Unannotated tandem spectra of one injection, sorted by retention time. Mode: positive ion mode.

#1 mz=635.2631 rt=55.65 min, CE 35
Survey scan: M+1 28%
301.1736 32
437.3386 34
467.2715 130
468.3407 32
493.2333 22
511.1207 21
591.3062 698
592.2905 175
617.2938 999
618.2856 296

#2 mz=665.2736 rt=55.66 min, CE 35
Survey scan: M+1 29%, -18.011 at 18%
209.9843 27
271.1621 40
296.8113 28
300.9849 29
391.1420 27
463.2192 33
479.4487 35
499.4605 55
507.3785 75
517.4672 25
533.3200 33
541.2117 62
545.6060 23
573.4980 31
576.3780 29
585.4799 24
589.4753 48
597.3848 30
605.4641 57
615.3439 97
617.5013 36
619.4793 33
621.1359 123
632.3600 137
633.4514 495
643.0772 26
647.2265 999
649.3373 36

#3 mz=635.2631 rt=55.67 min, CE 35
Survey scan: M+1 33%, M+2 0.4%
301.2514 36
437.3701 29
467.2972 120
493.0960 43
590.2555 115
591.3185 681
599.3152 22
616.5785 261
617.3578 999

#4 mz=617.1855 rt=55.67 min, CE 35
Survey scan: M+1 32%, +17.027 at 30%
301.1180 60
313.1298 93
433.3001 119
449.1484 40
450.5328 184
451.2872 928
452.2584 279
453.2801 53
462.2047 120
463.2298 862
464.4002 37
478.5062 41
479.3063 330
480.2756 403
481.3016 106
492.7138 198
493.3280 355
494.2691 37
570.3455 87
571.4053 173
572.5027 128
573.4792 77
580.6129 66
581.5192 59
589.4948 102
594.6315 40
598.3351 269
599.3344 999

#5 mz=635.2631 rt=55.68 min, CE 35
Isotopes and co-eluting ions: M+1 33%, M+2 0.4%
301.1719 38
437.2379 34
467.2776 105
468.4035 35
493.2220 26
591.2704 690
592.3133 186
617.3148 999
618.3316 342

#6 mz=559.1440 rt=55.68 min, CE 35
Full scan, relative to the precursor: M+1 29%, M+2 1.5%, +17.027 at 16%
229.0569 165
251.0781 107
271.0260 114
293.3405 236
303.1285 100
348.7733 158
367.3841 319
377.0587 114
385.1763 606
386.3275 480
387.1567 226
395.1768 482
413.4099 194
414.4000 550
415.3268 167
420.8094 240
425.3812 103
495.1325 210
498.7506 180
505.3092 169
513.5629 156
515.4643 136
522.9760 120
527.3573 167
540.4094 392
541.2947 999
542.5145 272
550.4062 206

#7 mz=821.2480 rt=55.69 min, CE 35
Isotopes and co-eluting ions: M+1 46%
271.1072 871
313.2609 32
433.1936 89
475.1735 32
501.2227 21
519.1462 999
573.3388 74
735.2914 20
803.2535 37

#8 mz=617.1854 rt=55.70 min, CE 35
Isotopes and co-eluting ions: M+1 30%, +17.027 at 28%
257.1707 34
287.2469 32
301.1454 36
313.3458 57
433.2527 73
445.2439 56
450.3952 103
451.2635 999
452.2604 241
453.3478 123
461.2336 33
462.3099 157
463.2737 674
479.1869 310
480.1412 371
481.3635 98
492.4799 53
493.3201 364
555.1936 29
571.4150 168
572.4914 100
573.4994 56
581.3994 41
585.1667 34
588.4516 40
589.3294 63
598.3972 262
599.3950 866

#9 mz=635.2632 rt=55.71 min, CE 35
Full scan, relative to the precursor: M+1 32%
301.0765 55
437.2958 33
453.2264 22
467.2746 128
493.2346 29
590.4449 132
591.3421 604
616.4905 215
617.3395 999

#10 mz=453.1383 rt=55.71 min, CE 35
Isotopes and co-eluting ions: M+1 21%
144.9642 29
146.9461 999
164.9941 77
187.0802 36
231.0948 23
255.1915 53
271.0410 77
273.0800 27
289.0580 75
291.0631 853
309.0641 197
351.1793 86
417.2019 47
435.0324 183

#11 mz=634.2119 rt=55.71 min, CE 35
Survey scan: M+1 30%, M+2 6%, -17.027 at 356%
300.2372 22
436.3265 27
453.0895 25
466.3039 94
467.3839 33
492.3547 25
589.3940 171
590.3229 535
615.5253 237
616.3331 999

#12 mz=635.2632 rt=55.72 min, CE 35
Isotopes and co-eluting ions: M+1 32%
301.2086 36
437.2680 36
467.3016 108
468.2736 28
493.2519 29
591.2901 716
592.3303 189
617.3007 999
618.2853 302

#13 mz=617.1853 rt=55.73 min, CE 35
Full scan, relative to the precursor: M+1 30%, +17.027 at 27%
287.3591 32
313.1031 106
315.2512 29
327.2049 35
339.2172 62
432.2681 30
433.2059 129
450.3043 170
451.2071 932
452.3781 279
453.3155 88
462.4506 182
463.2967 718
478.4086 62
479.2408 349
480.1885 520
481.3570 85
492.1861 86
493.2990 528
571.2078 155
572.3110 97
573.3080 57
580.8690 58
581.6282 29
588.8264 34
589.4915 49
598.3079 275
599.3240 999

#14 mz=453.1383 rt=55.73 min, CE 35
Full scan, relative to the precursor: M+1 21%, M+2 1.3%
145.0041 23
146.9759 999
165.0363 73
187.1053 35
231.1152 29
255.1465 41
271.0286 73
289.2034 42
291.1038 865
309.1069 189
351.2287 79
417.1906 60
434.9963 182

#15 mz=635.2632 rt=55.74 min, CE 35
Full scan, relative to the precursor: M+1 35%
301.1228 47
437.2664 24
453.1696 34
467.2864 135
493.1761 34
590.4133 116
591.2966 700
599.4340 24
616.4723 236
617.3220 999

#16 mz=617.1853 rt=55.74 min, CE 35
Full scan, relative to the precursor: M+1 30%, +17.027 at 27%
229.2231 22
287.1943 44
301.3317 34
313.1361 49
314.0372 31
327.1619 26
433.2530 52
451.2233 999
452.3182 458
453.3361 147
454.3197 34
463.2910 681
464.3176 154
479.3390 270
480.2028 451
481.3093 206
482.2416 38
483.4555 56
493.2551 498
494.2576 97
557.2560 34
571.3184 117
572.4088 21
573.5179 33
581.4144 47
589.2816 40
599.3620 615
600.4520 291

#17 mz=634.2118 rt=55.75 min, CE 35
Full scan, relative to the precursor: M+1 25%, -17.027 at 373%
301.1298 22
452.9409 87
466.3000 99
467.3005 33
492.3851 21
589.4476 218
590.3664 546
615.4006 176
616.2896 999

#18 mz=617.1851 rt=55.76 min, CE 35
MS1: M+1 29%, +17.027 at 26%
287.2747 35
301.0986 45
313.1915 61
433.3335 95
450.3089 157
451.2949 999
452.3138 259
453.3246 112
462.2939 110
463.3401 626
478.4711 60
479.3638 318
480.2632 374
481.4258 66
483.3454 72
491.2800 40
492.3489 95
493.2853 430
570.4319 37
571.4006 87
572.4451 141
573.3707 42
575.4080 51
581.3104 73
588.5544 41
589.2923 38
598.3759 278
599.3499 858

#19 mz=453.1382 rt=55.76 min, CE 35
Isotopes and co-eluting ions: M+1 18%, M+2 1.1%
145.0279 24
146.9587 999
165.0003 76
187.1033 30
231.1336 45
255.1452 49
271.1230 66
289.0428 48
291.1075 818
309.1264 164
351.2039 74
417.1867 45
435.0523 145

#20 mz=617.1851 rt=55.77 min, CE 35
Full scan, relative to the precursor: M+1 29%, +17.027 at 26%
301.1481 55
313.2442 52
314.2614 73
327.3097 43
339.2338 45
433.4151 57
434.2660 66
450.3257 41
451.3212 999
452.3094 449
453.3048 252
462.7371 52
463.3939 802
464.2773 172
479.2098 244
480.1964 667
481.1443 293
482.2884 42
493.1765 519
494.2607 148
571.3598 112
572.4734 50
575.4941 58
582.2075 42
589.0817 46
590.1810 41
599.2736 964
600.3253 579

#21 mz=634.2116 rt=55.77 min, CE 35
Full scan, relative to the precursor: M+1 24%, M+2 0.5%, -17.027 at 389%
271.0901 21
301.1940 30
466.3955 86
467.2827 71
509.4127 24
511.0214 23
587.1934 21
589.3157 184
590.3890 540
598.3467 26
615.4620 257
616.3223 999

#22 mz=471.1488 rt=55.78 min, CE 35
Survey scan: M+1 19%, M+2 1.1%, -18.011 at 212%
271.0869 68
289.0143 90
291.2076 39
307.0695 38
417.1100 24
435.1300 71
452.4683 136
453.0939 999

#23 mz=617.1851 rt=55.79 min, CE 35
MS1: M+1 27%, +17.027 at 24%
273.3426 44
313.0109 66
339.3365 39
343.1354 43
433.3021 97
445.3735 74
450.2119 87
451.2753 824
452.2835 224
453.3026 129
462.4144 248
463.4011 910
464.2032 55
478.2562 51
479.3043 197
480.2861 429
483.3844 43
492.3132 123
493.3603 300
570.2662 110
571.4243 178
572.5976 121
573.4955 78
585.3702 47
588.4570 42
589.5372 92
598.4667 341
599.4417 999

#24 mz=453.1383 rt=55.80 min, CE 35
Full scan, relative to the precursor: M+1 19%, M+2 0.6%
146.9789 999
164.9756 71
187.0066 28
231.0179 29
255.0847 31
271.1228 90
289.0966 63
291.1479 921
309.1330 177
351.2530 83
417.2212 36
435.0243 161

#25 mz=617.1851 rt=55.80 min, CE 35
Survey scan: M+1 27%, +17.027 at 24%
273.1672 46
287.1104 38
314.1763 44
339.3177 63
433.2855 112
435.1902 96
451.2676 900
452.2875 583
453.3636 238
463.2326 702
464.3284 247
479.2913 344
480.2458 469
481.2476 227
483.4924 55
493.2676 550
494.2257 98
527.5442 54
550.4501 35
571.4224 118
572.2902 99
573.4633 73
586.4537 38
589.3552 94
590.3531 58
599.3786 999
600.4224 439
605.9026 37

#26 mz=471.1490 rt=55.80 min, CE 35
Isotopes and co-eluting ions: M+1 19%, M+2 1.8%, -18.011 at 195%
147.0676 22
271.0196 66
288.9028 68
291.1423 31
306.9518 35
435.1623 41
453.0147 999

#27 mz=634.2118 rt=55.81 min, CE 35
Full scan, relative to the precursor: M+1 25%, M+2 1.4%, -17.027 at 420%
301.2039 43
342.1815 29
424.3781 37
436.3558 22
451.4012 24
453.1166 40
466.3726 173
467.3264 47
485.1311 32
589.2449 207
590.4127 660
598.2641 49
601.3153 31
605.8020 29
615.3157 293
616.3041 999
617.2786 41

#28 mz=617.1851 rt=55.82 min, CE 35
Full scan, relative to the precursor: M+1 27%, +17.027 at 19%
275.3290 45
329.1968 86
339.1290 95
349.7930 61
425.9055 49
433.3129 59
441.4220 52
449.7238 103
451.2013 605
452.3093 91
462.7169 397
463.3983 492
474.6731 50
479.4982 184
480.2378 103
492.2563 138
493.3436 485
570.5697 177
571.4583 76
572.4765 96
573.6286 99
574.4036 81
581.3399 176
585.3580 94
588.4197 63
589.5272 72
598.3348 512
599.5068 999

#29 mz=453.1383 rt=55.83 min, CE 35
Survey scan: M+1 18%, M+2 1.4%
146.9623 999
165.0349 93
186.9932 35
231.0500 27
255.1153 40
271.0592 65
289.1028 50
291.1788 876
309.0390 190
351.2167 67
417.1362 33
434.5178 33
435.1994 139

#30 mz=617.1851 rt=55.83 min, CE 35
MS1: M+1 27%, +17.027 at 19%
257.2587 62
288.2437 84
339.1838 57
433.4574 111
434.1907 62
435.6906 61
437.4103 65
445.5292 111
451.2872 966
452.2363 791
453.3257 370
454.2180 110
463.1278 751
464.3438 632
479.1575 261
480.1177 678
481.2714 259
493.2261 468
494.2400 326
571.4005 78
572.4332 160
573.6810 125
575.1051 96
586.5522 72
589.5029 119
590.3727 73
599.4026 556
600.4557 999

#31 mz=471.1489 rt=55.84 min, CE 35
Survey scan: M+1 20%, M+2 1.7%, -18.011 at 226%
194.0401 137
217.0805 84
226.8811 211
258.0369 140
266.2730 52
278.2850 142
291.2036 170
300.1781 47
303.1498 234
307.2152 75
314.3547 91
325.3699 75
354.8381 51
363.1307 72
375.0572 51
380.0079 62
399.2107 115
405.4540 66
410.3976 104
411.3106 103
413.3266 52
423.9923 63
427.2947 201
434.3735 111
439.1679 302
444.3181 92
453.1865 999
455.5195 674

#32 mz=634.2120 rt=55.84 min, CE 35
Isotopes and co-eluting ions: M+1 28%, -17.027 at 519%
303.2159 43
368.8829 61
372.4006 35
391.0555 35
424.2735 52
436.3173 187
447.1251 41
448.0757 47
453.3373 43
467.5201 36
477.3149 72
479.1657 64
482.4211 43
492.4750 39
501.4205 34
513.5660 55
525.2712 37
570.3345 31
572.5139 60
579.2889 91
589.3863 552
590.3705 704
598.2044 74
601.1640 89
605.1655 55
606.4749 190
615.6805 882
616.3445 999

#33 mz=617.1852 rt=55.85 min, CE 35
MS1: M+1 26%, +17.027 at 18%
257.1303 47
262.3211 34
309.3090 50
310.2867 34
313.3329 51
326.3458 38
327.2043 38
355.2174 48
433.4229 97
449.3647 49
450.2461 32
451.2350 999
452.3206 235
453.4298 49
463.2468 973
479.2557 319
480.2262 389
481.2629 67
493.3097 579
554.0234 38
571.3329 256
572.3746 65
574.3574 40
575.3115 49
588.9723 32
589.6113 52
598.8511 416
599.4884 516

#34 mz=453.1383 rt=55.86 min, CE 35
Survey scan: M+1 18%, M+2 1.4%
146.9811 999
165.0511 77
187.0566 32
231.0712 31
253.0994 23
255.1576 32
271.0941 68
289.1260 36
291.1017 820
309.1082 188
351.1010 76
417.2903 31
434.9605 150

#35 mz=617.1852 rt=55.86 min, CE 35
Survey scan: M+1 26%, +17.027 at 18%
309.2655 71
409.2606 72
423.3807 113
434.1712 100
451.1813 726
452.3914 999
453.2986 295
463.3005 987
464.2708 692
479.3152 102
480.2490 536
481.2388 340
482.2748 175
493.2124 670
494.2286 125
499.5795 74
542.6512 72
553.3524 85
571.5050 255
572.3739 67
582.7697 93
585.3019 73
589.2036 210
590.5314 74
594.7020 125
597.5137 110
599.3437 955
600.4306 742

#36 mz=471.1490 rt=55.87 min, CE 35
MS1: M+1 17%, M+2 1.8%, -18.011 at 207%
162.9053 21
211.0350 34
270.8479 51
288.9276 77
291.1871 31
307.0142 31
425.3745 22
434.4146 32
435.2109 68
452.4012 149
453.0657 999

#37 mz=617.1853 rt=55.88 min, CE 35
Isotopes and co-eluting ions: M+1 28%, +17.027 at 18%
389.3369 32
417.4759 41
423.4572 76
433.2751 44
439.6641 52
450.2711 63
451.3361 730
452.3495 178
463.2985 999
477.3038 32
479.3915 81
480.2599 339
481.2883 107
483.5857 41
493.3224 444
527.3755 41
558.4172 39
571.4841 144
574.3135 55
575.1895 50
580.5331 43
581.2028 44
587.4612 46
588.3979 32
589.4129 127
598.8270 415
599.4430 795
602.4554 44

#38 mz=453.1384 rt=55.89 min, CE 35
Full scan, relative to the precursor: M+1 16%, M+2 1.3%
146.9470 999
165.0259 76
187.0579 31
231.1388 32
255.1773 40
271.0924 64
288.9536 52
291.0871 773
309.0394 201
351.1685 67
417.2016 35
434.9962 144

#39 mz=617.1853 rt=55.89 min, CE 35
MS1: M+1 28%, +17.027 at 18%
275.1282 48
285.1786 101
302.2614 70
314.3414 59
347.0604 80
370.1449 51
451.2652 660
452.3379 459
453.2758 218
454.3247 59
463.2253 999
464.3365 729
465.0778 69
475.4352 75
479.0145 124
480.3378 283
481.4142 229
487.3096 72
491.3842 66
493.2272 388
494.3870 286
511.6109 50
571.6756 260
574.7094 115
582.3386 76
589.2457 73
599.3356 470
600.3835 615

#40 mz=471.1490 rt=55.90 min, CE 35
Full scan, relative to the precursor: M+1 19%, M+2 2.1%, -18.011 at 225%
145.0971 37
192.9786 47
211.0195 219
223.1153 101
243.0639 205
261.0219 40
270.8252 99
281.1520 38
297.3232 49
306.0883 52
307.2253 74
331.7531 42
332.8205 39
377.3051 50
384.0551 49
388.7068 41
399.1428 66
407.3902 36
425.2566 48
434.3658 53
435.2567 158
439.3051 98
444.3426 40
452.4612 280
453.2691 999
455.3741 37
456.6760 44
457.3535 127

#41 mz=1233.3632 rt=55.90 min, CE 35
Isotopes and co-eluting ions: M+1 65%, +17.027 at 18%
753.4084 999
812.4703 386
1100.6738 233

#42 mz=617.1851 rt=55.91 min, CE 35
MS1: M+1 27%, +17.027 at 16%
228.1391 39
245.2063 43
290.9872 126
311.0281 82
313.3138 46
317.3363 92
339.1717 117
419.0450 45
445.2366 199
449.2095 84
451.1432 923
452.2198 519
453.4050 57
455.2920 53
463.1949 999
475.5054 82
479.1589 377
480.1431 269
481.5253 66
493.2555 466
571.2911 242
573.6135 239
574.4311 36
575.4283 61
581.2236 85
589.0692 47
598.5578 206
599.3323 998

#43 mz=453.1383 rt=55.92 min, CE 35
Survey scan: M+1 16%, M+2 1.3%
146.9757 999
165.0643 64
186.9095 32
231.0847 29
255.1067 31
271.0525 75
273.1441 21
288.9808 55
291.1202 863
309.1893 146
351.1688 83
417.1259 37
435.0378 154

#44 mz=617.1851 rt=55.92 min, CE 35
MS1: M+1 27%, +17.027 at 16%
287.1772 130
288.0144 71
302.1255 101
317.0293 114
318.2145 175
327.1703 188
362.2122 67
421.2147 114
435.3998 135
445.4377 173
451.2437 436
452.2964 167
454.3259 104
463.2351 459
479.2891 245
480.2282 376
493.2344 248
494.2028 185
545.6218 67
555.5474 80
571.3110 349
572.3557 63
573.5117 202
574.3722 76
589.5930 167
590.7593 122
599.4975 999
600.3268 877

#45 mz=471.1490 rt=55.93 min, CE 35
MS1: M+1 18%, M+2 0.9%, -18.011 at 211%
152.1485 208
152.8794 122
161.2017 226
165.0455 118
182.7843 131
187.0834 121
212.0897 208
242.9189 374
244.1337 377
267.2919 123
269.1799 244
295.2977 142
297.1494 227
302.0760 138
309.1701 171
315.0519 107
395.4300 119
400.9912 161
407.3161 97
408.1974 244
427.2881 268
434.4939 323
435.4229 469
438.1544 110
441.4406 208
442.1565 100
454.8309 506
456.4814 999

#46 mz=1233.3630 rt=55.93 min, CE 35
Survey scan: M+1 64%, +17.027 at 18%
544.4167 999

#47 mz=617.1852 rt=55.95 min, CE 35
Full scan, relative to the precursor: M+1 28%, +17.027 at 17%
270.8924 116
294.7721 58
303.0983 110
307.2655 162
311.2513 42
321.1628 58
323.2155 49
339.4023 60
373.2852 37
432.3609 39
435.1224 66
451.4872 547
452.7307 180
453.3713 39
462.2265 248
463.1773 369
464.5125 59
475.3351 87
479.4295 186
480.4400 111
493.2678 519
571.1121 76
572.5374 109
581.4131 137
584.6773 48
589.5314 148
598.4449 132
599.3237 999

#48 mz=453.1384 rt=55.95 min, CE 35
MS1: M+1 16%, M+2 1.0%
144.8991 28
146.9791 999
164.9844 65
187.0605 32
231.1437 30
255.0989 35
271.0662 62
288.9486 65
291.0919 775
309.0123 168
351.2421 62
417.0877 32
434.4748 29
435.2052 131

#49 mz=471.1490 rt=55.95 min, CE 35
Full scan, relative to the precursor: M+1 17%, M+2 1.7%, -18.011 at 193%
270.8002 83
289.0089 113
291.1942 40
307.0986 45
416.7422 30
434.5065 42
435.1346 67
452.5164 242
453.1289 999

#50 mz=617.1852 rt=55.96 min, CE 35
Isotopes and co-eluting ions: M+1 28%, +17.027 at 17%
245.1058 127
308.3284 95
347.3076 200
348.1017 301
369.4158 175
432.9546 252
434.4656 94
450.2172 148
451.5133 297
452.4561 295
453.7849 243
454.4432 101
462.2004 219
463.3600 139
480.3429 173
491.2255 114
493.3875 382
494.2585 132
542.4549 98
572.0273 255
573.5549 108
576.8137 163
585.6359 86
589.2834 340
590.4455 265
599.3989 999
600.3554 198
603.4984 101

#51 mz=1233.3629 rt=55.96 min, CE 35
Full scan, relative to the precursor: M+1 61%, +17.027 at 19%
605.4368 999

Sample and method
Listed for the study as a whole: Petroselinum crispum, blank sample
Acquired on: LTQ-FT (Thermo Fisher Scientific)
Run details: treatment: cultivation shelf grown, 15N labeled; organism: Petroselinum crispum; cultivar: Paramount; tissue: shoot
Project: LC-MS analysis of parsley
Accession: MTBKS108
